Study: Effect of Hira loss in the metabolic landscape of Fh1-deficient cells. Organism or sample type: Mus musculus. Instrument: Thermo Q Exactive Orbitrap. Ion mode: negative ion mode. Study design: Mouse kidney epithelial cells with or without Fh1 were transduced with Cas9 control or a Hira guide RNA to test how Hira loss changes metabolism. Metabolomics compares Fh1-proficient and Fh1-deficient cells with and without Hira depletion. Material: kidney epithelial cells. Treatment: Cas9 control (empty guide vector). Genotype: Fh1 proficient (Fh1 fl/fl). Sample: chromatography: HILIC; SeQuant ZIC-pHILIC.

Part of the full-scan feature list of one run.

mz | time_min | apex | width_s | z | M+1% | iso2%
139.007 | 13.55 | 2.0e6 | 9 | - | - | -
166.055 | 13.56 | 4.3e6 | 22 | - | - | -
194.947 | 13.62 | 3.7e6 | 81 | - | - | -
101.061 | 13.66 | 1.8e6 | 8 | - | - | -
157.124 | 13.66 | 1.7e6 | 29 | - | - | -
94.981 | 13.72 | 3.1e6 | 49 | - | - | -
78.959 | 13.72 | 1.2e6 | 36 | - | - | -
170.997 | 13.74 | 2.3e6 | 32 | - | - | -
176.936 | 13.80 | 1.8e6 | 84 | - | - | -
139.007 | 13.82 | 2.4e6 | 29 | - | - | -
101.061 | 13.84 | 1.8e6 | 13 | - | - | -
196.895 | 14.05 | 5.4e6 | 79 | - | - | -
579.029 | 14.15 | 1.2e7 | 11 | 1 | 17 | 4
170.997 | 14.25 | 2.2e6 | 108 | - | - | -
101.061 | 14.29 | 1.9e6 | 15 | - | - | -
157.124 | 14.30 | 1.8e6 | 150 | - | - | -
254.914 | 14.38 | 2.0e6 | 74 | - | - | -
94.981 | 14.40 | 3.1e6 | 30 | - | - | -
166.055 | 14.42 | 4.3e6 | 26 | - | - | -
166.055 | 14.52 | 4.3e6 | 5 | - | - | -
166.055 | 14.64 | 4.5e6 | 15 | - | - | -
145.098 | 14.67 | 2.5e6 | 14 | 1 | 6 | -
96.970 | 14.83 | 6.1e6 | 7 | - | - | -
194.906 | 14.85 | 3.5e6 | 103 | - | - | -
101.061 | 14.85 | 1.8e6 | 15 | - | - | -
101.061 | 15.01 | 1.8e6 | 12 | - | - | -
191.020 | 15.03 | 2.9e7 | 116 | - | - | -
173.105 | 15.03 | 7.1e6 | 13 | 1 | 6 | -
111.009 | 15.04 | 1.4e6 | 63 | 1 | 6 | -
94.981 | 15.06 | 3.4e6 | 40 | - | - | -
210.992 | 15.12 | 1.5e6 | 8 | 1 | 4 | 4
112.937 | 15.16 | 2.4e6 | 9 | - | - | -
94.981 | 15.32 | 3.4e6 | 18 | - | - | -
116.929 | 15.32 | 1.2e6 | 99 | - | - | -
166.055 | 15.34 | 4.3e6 | 35 | - | - | -
101.061 | 15.34 | 1.7e6 | 5 | - | - | -
196.976 | 15.36 | 7.9e6 | 9 | 1 | 5 | 4
101.061 | 15.43 | 1.7e6 | 6 | - | - | -
139.007 | 15.51 | 2.3e6 | 108 | - | - | -
252.925 | 15.57 | 1.3e6 | 80 | - | - | -
101.061 | 15.63 | 1.8e6 | 19 | - | - | -
96.970 | 15.75 | 4.5e6 | 9 | - | - | -
111.009 | 15.77 | 1.5e6 | 36 | - | - | -
192.023 | 15.78 | 2.0e6 | 111 | - | - | -
96.970 | 15.90 | 4.1e6 | 7 | - | - | -
166.055 | 15.92 | 4.3e6 | 72 | - | - | -
139.007 | 16.00 | 2.1e6 | 9 | - | - | -
139.007 | 16.06 | 2.1e6 | 18 | - | - | -
238.892 | 16.06 | 1.5e6 | 14 | - | - | -
101.061 | 16.14 | 1.8e6 | 18 | - | - | -
318.859 | 16.20 | 1.6e6 | 12 | - | - | -
111.009 | 16.20 | 1.4e6 | 7 | - | - | -
94.981 | 16.39 | 4.0e6 | 35 | - | - | -
94.981 | 16.51 | 4.4e6 | 16 | - | - | -
172.958 | 16.51 | 2.2e6 | 19 | - | - | -
89.024 | 16.51 | 1.5e6 | 219 | - | - | -
100.986 | 16.57 | 4.0e6 | 5 | - | - | -
80.012 | 16.63 | 3.6e6 | 5 | - | - | -
101.061 | 16.63 | 1.6e6 | 30 | - | - | -
96.988 | 16.67 | 1.3e6 | 5 | - | - | -
356.905 | 16.74 | 2.1e6 | 15 | - | - | -
145.984 | 16.74 | 1.8e6 | 20 | - | - | -
270.943 | 16.74 | 1.3e6 | 16 | - | - | -
294.898 | 16.74 | 1.2e6 | 7 | - | - | -
122.968 | 16.76 | 4.8e7 | 20 | 1 | 1 | 1
166.958 | 16.76 | 3.9e7 | 18 | - | - | -
184.968 | 16.76 | 3.2e7 | 18 | - | - | -
312.915 | 16.76 | 2.3e7 | 15 | 1 | 5 | -
140.978 | 16.76 | 1.8e7 | 15 | 1 | 2 | 1
80.012 | 16.76 | 1.1e7 | 21 | 1 | 2 | -
272.922 | 16.76 | 9.9e6 | 15 | 1 | 5 | 2
484.852 | 16.76 | 7.4e6 | 13 | 1 | 7 | -
738.758 | 16.76 | 4.6e6 | 9 | 1 | 11 | -
187.956 | 16.76 | 4.5e6 | 16 | - | - | -
253.928 | 16.76 | 4.1e6 | 15 | 1 | 3 | -
579.811 | 16.76 | 4.1e6 | 9 | 1 | 10 | -
399.885 | 16.76 | 4.0e6 | 13 | - | - | -
453.851 | 16.76 | 3.5e6 | 11 | - | - | -
256.927 | 16.76 | 2.9e6 | 15 | - | - | -
389.878 | 16.76 | 2.7e6 | 10 | - | - | -
190.955 | 16.76 | 2.5e6 | 17 | - | - | -
147.963 | 16.76 | 2.1e6 | 17 | - | - | -
296.920 | 16.76 | 2.1e6 | 14 | - | - | -
81.991 | 16.76 | 1.2e6 | 14 | - | - | -
228.932 | 16.78 | 1.5e8 | 15 | 1 | 2 | 2
162.960 | 16.78 | 1.3e8 | 17 | 1 | 1 | 1
400.869 | 16.78 | 1.1e8 | 13 | 1 | 5 | 2
334.897 | 16.78 | 8.6e7 | 15 | 1 | 4 | 2
294.904 | 16.78 | 8.4e7 | 15 | 1 | 4 | 2
188.940 | 16.78 | 6.8e7 | 17 | 1 | 2 | 1
100.986 | 16.78 | 6.6e7 | 10 | - | - | -
347.887 | 16.78 | 3.8e7 | 11 | 1 | 5 | -
440.862 | 16.78 | 3.8e7 | 13 | 1 | 5 | 3
367.883 | 16.78 | 3.4e7 | 11 | 1 | 5 | -
612.798 | 16.78 | 3.1e7 | 11 | 1 | 8 | 3
506.833 | 16.78 | 2.7e7 | 13 | 1 | 7 | 3
206.950 | 16.78 | 2.4e7 | 17 | 1 | 3 | 2
824.727 | 16.78 | 1.7e7 | 10 | 1 | 10 | 5
546.826 | 16.78 | 1.4e7 | 13 | 1 | 7 | 4
718.763 | 16.78 | 1.2e7 | 10 | 1 | 12 | 2
665.780 | 16.78 | 8.5e6 | 9 | 1 | 8 | -
559.816 | 16.78 | 8.2e6 | 11 | 1 | 10 | -
632.794 | 16.78 | 6.7e6 | 10 | 1 | 11 | -
685.776 | 16.78 | 6.2e6 | 9 | 1 | 11 | -
293.920 | 16.78 | 5.1e6 | 14 | 1 | 11 | -
378.887 | 16.78 | 4.9e6 | 13 | 1 | 7 | -
359.892 | 16.78 | 4.7e6 | 13 | 1 | 4 | -
652.791 | 16.78 | 4.0e6 | 11 | 1 | 13 | 68
771.745 | 16.78 | 3.5e6 | 9 | 1 | 16 | -
171.961 | 16.78 | 3.1e6 | 17 | - | - | -
791.741 | 16.78 | 2.7e6 | 9 | - | - | -
277.925 | 16.78 | 2.4e6 | 14 | - | - | -
590.816 | 16.78 | 2.1e6 | 10 | - | - | -
844.723 | 16.78 | 2.1e6 | 8 | - | - | -
343.897 | 16.78 | 2.1e6 | 14 | - | - | -
802.745 | 16.78 | 1.9e6 | 9 | - | - | -
362.892 | 16.78 | 1.8e6 | 14 | - | - | -
613.300 | 16.78 | 1.7e6 | 11 | - | - | -
601.807 | 16.78 | 1.7e6 | 9 | - | - | -
465.857 | 16.78 | 1.6e6 | 13 | - | - | -
877.709 | 16.78 | 1.4e6 | 8 | - | - | -
165.974 | 16.78 | 1.3e6 | 15 | - | - | -
526.828 | 16.78 | 1.3e6 | 11 | - | - | -
124.002 | 16.78 | 1.2e6 | 21 | - | - | -
683.441 | 16.78 | 1.2e6 | 8 | - | - | -
268.925 | 16.80 | 2.4e7 | 15 | 1 | 3 | -
144.976 | 16.80 | 1.8e7 | 16 | - | - | -
401.371 | 16.80 | 3.8e6 | 11 | 1 | 8 | -
348.388 | 16.80 | 3.2e6 | 13 | 2 | 54 | -
368.385 | 16.80 | 3.1e6 | 11 | 2 | 56 | -
314.901 | 16.80 | 3.0e6 | 13 | - | - | -
202.953 | 16.80 | 2.9e6 | 15 | - | - | -
246.943 | 16.80 | 2.5e6 | 15 | - | - | -
227.948 | 16.80 | 2.1e6 | 15 | - | - | -
666.282 | 16.80 | 1.6e6 | 9 | 2 | 42 | -
758.754 | 16.80 | 1.5e6 | 11 | - | - | -
204.971 | 16.80 | 1.5e6 | 16 | - | - | -
402.885 | 16.80 | 1.3e6 | 14 | - | - | -
560.318 | 16.80 | 1.2e6 | 9 | 2 | 66 | -
96.988 | 16.82 | 2.2e6 | 15 | - | - | -
620.785 | 16.86 | 2.0e6 | 7 | 1 | 15 | -
567.803 | 16.86 | 1.8e6 | 8 | 1 | 18 | -
693.763 | 16.86 | 1.6e6 | 6 | - | - | -
640.780 | 16.86 | 1.5e6 | 7 | - | - | -
408.856 | 16.88 | 8.4e6 | 7 | 1 | 11 | -
116.960 | 16.88 | 5.7e6 | 5 | - | - | -
840.701 | 16.88 | 3.4e6 | 6 | 1 | 12 | 13
673.767 | 16.88 | 2.2e6 | 7 | 1 | 20 | -
587.798 | 16.88 | 1.2e6 | 7 | - | - | -
456.836 | 16.90 | 1.0e7 | 8 | 1 | 5 | 8
355.874 | 16.90 | 7.8e6 | 7 | 1 | 9 | -
522.808 | 16.90 | 6.8e6 | 8 | 1 | 8 | 8
628.772 | 16.90 | 6.6e6 | 7 | 1 | 13 | 8
375.870 | 16.90 | 6.2e6 | 7 | 1 | 11 | -
562.800 | 16.90 | 4.3e6 | 7 | - | - | -
500.826 | 16.90 | 3.1e6 | 8 | - | - | -
734.737 | 16.90 | 2.7e6 | 7 | 1 | 15 | -
139.976 | 16.90 | 2.3e6 | 5 | - | - | -
394.861 | 16.90 | 1.9e6 | 8 | - | - | -
668.765 | 16.90 | 1.3e6 | 7 | - | - | -
416.843 | 16.91 | 2.3e7 | 8 | 1 | 6 | 6
350.871 | 16.91 | 2.2e7 | 9 | 1 | 3 | 6
363.861 | 16.91 | 2.5e6 | 8 | 1 | 22 | -
856.675 | 16.91 | 2.0e6 | 6 | - | - | -
750.710 | 16.91 | 1.7e6 | 7 | - | - | -
309.894 | 16.91 | 1.3e6 | 10 | - | - | -
244.906 | 16.93 | 3.7e7 | 12 | 1 | 2 | 7
310.878 | 16.93 | 2.8e7 | 10 | 1 | 4 | 6
472.810 | 16.93 | 5.2e6 | 9 | 1 | 5 | 13
538.782 | 16.93 | 4.4e6 | 8 | 1 | 6 | 14
288.896 | 16.93 | 3.5e6 | 12 | - | - | -
72.969 | 16.93 | 3.2e6 | 5 | - | - | -
644.746 | 16.93 | 3.0e6 | 7 | 1 | 10 | 14
424.830 | 16.93 | 2.9e6 | 6 | 1 | 17 | -
383.857 | 16.93 | 2.3e6 | 6 | - | - | -
516.799 | 16.93 | 2.2e6 | 8 | - | - | -
578.774 | 16.93 | 2.2e6 | 8 | - | - | -
222.924 | 16.93 | 2.0e6 | 12 | - | - | -
328.889 | 16.93 | 2.0e6 | 9 | - | - | -
872.649 | 16.93 | 1.2e6 | 5 | - | - | -
432.817 | 16.95 | 1.1e7 | 8 | 1 | 7 | 12
371.848 | 16.95 | 1.5e6 | 7 | 1 | 20 | -
269.902 | 16.95 | 1.4e6 | 12 | - | - | -
204.914 | 16.97 | 4.2e7 | 12 | 1 | 2 | 7
178.934 | 16.97 | 1.5e7 | 12 | 1 | 1 | 7
326.852 | 16.97 | 1.5e7 | 9 | 1 | 3 | 14
182.932 | 16.97 | 1.3e7 | 13 | 1 | 2 | 8
366.845 | 16.97 | 1.1e7 | 9 | 1 | 4 | 14
200.942 | 16.97 | 5.9e6 | 13 | - | - | -
488.784 | 16.97 | 2.4e6 | 8 | - | - | -
554.755 | 16.97 | 2.4e6 | 7 | 1 | 9 | 21
660.720 | 16.97 | 1.5e6 | 8 | 1 | 13 | 20
410.835 | 16.97 | 1.3e6 | 9 | - | - | -
594.748 | 16.97 | 1.3e6 | 8 | - | - | -
260.880 | 16.99 | 1.8e7 | 9 | 1 | 2 | 13
138.942 | 16.99 | 1.4e7 | 13 | 1 | 1 | 7
160.950 | 16.99 | 7.8e6 | 15 | 1 | 3 | 7
448.791 | 16.99 | 4.9e6 | 7 | 1 | 5 | 22
382.819 | 16.99 | 3.9e6 | 8 | - | - | -
156.952 | 16.99 | 3.0e6 | 13 | - | - | -
304.870 | 16.99 | 2.9e6 | 10 | 1 | 4 | 18
532.774 | 16.99 | 1.4e6 | 8 | - | - | -
570.729 | 16.99 | 1.2e6 | 8 | - | - | -
220.888 | 17.01 | 2.2e7 | 10 | 1 | 3 | 13
116.960 | 17.01 | 1.7e7 | 14 | 1 | 1 | 7
139.976 | 17.01 | 6.0e6 | 13 | - | - | -
342.826 | 17.01 | 4.9e6 | 9 | 1 | 4 | 21
276.854 | 17.01 | 4.0e6 | 9 | - | - | -
154.916 | 17.01 | 1.9e6 | 7 | - | - | -
464.765 | 17.01 | 1.6e6 | 8 | - | - | -
95.986 | 17.03 | 9.4e6 | 14 | - | - | -
72.970 | 17.03 | 4.6e6 | 8 | - | - | -
236.862 | 17.03 | 3.3e6 | 10 | - | - | -
198.906 | 17.03 | 3.2e6 | 13 | 1 | 2 | 13
320.844 | 17.03 | 1.9e6 | 9 | - | - | -
94.981 | 17.07 | 3.3e6 | 6 | - | - | -
96.970 | 17.13 | 1.7e6 | 5 | - | - | -
101.061 | 17.17 | 1.8e6 | 14 | - | - | -
94.981 | 17.19 | 4.3e6 | 8 | - | - | -
96.970 | 17.28 | 2.2e6 | 9 | - | - | -
101.061 | 17.32 | 1.7e6 | 6 | - | - | -
94.981 | 17.36 | 4.2e6 | 9 | - | - | -
96.970 | 17.42 | 2.2e6 | 8 | - | - | -
94.981 | 17.50 | 4.4e6 | 22 | - | - | -
96.970 | 17.52 | 2.3e6 | 7 | - | - | -
101.061 | 17.52 | 1.7e6 | 28 | - | - | -
96.970 | 17.66 | 2.2e6 | 21 | - | - | -
101.061 | 17.93 | 1.8e6 | 14 | - | - | -
96.970 | 17.95 | 2.2e6 | 6 | - | - | -
172.958 | 18.03 | 2.3e6 | 141 | - | - | -
96.970 | 18.19 | 2.1e6 | 14 | - | - | -
101.061 | 18.19 | 1.7e6 | 15 | - | - | -
94.981 | 18.29 | 4.4e6 | 28 | - | - | -
96.970 | 18.29 | 2.1e6 | 8 | - | - | -
96.970 | 18.43 | 2.0e6 | 7 | - | - | -
96.970 | 18.60 | 2.0e6 | 12 | - | - | -
96.970 | 18.76 | 1.9e6 | 12 | - | - | -
94.981 | 18.84 | 4.0e6 | 8 | - | - | -
96.970 | 19.02 | 1.8e6 | 13 | - | - | -
101.061 | 19.16 | 1.7e6 | 19 | - | - | -
94.981 | 19.29 | 3.8e6 | 5 | - | - | -
191.020 | 19.35 | 3.2e6 | 91 | - | - | -
94.981 | 19.37 | 3.9e6 | 31 | - | - | -
96.970 | 19.37 | 1.6e6 | 6 | - | - | -
96.970 | 19.43 | 1.8e6 | 25 | - | - | -
101.061 | 19.67 | 1.6e6 | 8 | - | - | -
101.061 | 19.80 | 1.6e6 | 11 | - | - | -
101.061 | 20.12 | 1.6e6 | 6 | - | - | -
101.061 | 20.26 | 1.6e6 | 6 | - | - | -
169.098 | 20.30 | 4.7e6 | 50 | - | - | -
101.061 | 20.40 | 1.7e6 | 14 | - | - | -
94.981 | 20.50 | 3.7e6 | 12 | - | - | -
96.970 | 20.50 | 1.4e6 | 17 | - | - | -
94.981 | 20.58 | 3.7e6 | 6 | - | - | -
139.007 | 20.58 | 1.3e6 | 12 | - | - | -
101.061 | 20.67 | 1.7e6 | 6 | - | - | -
101.061 | 20.73 | 1.7e6 | 9 | - | - | -
139.007 | 20.79 | 1.4e6 | 9 | - | - | -
139.007 | 20.91 | 1.4e6 | 6 | - | - | -
139.007 | 21.03 | 1.4e6 | 31 | - | - | -
94.981 | 21.07 | 4.0e6 | 32 | 1 | 1 | -
101.061 | 21.07 | 1.8e6 | 12 | - | - | -
101.061 | 21.24 | 1.9e6 | 11 | - | - | -
248.974 | 21.32 | 1.4e6 | 35 | - | - | -
139.007 | 21.52 | 1.2e6 | 14 | - | - | -
101.061 | 21.83 | 2.0e6 | 35 | - | - | -
101.061 | 22.05 | 2.0e6 | 13 | - | - | -
94.981 | 23.01 | 2.5e6 | 98 | - | - | -
101.061 | 23.07 | 2.0e6 | 9 | - | - | -
101.061 | 23.25 | 1.9e6 | 8 | - | - | -
101.061 | 23.37 | 1.9e6 | 12 | - | - | -
101.061 | 23.76 | 2.0e6 | 22 | - | - | -
101.061 | 23.96 | 2.0e6 | 11 | - | - | -
101.061 | 24.21 | 2.0e6 | 22 | - | - | -
94.981 | 24.43 | 2.2e6 | 9 | - | - | -
101.061 | 24.63 | 2.0e6 | 18 | - | - | -
101.061 | 24.76 | 2.0e6 | 11 | - | - | -
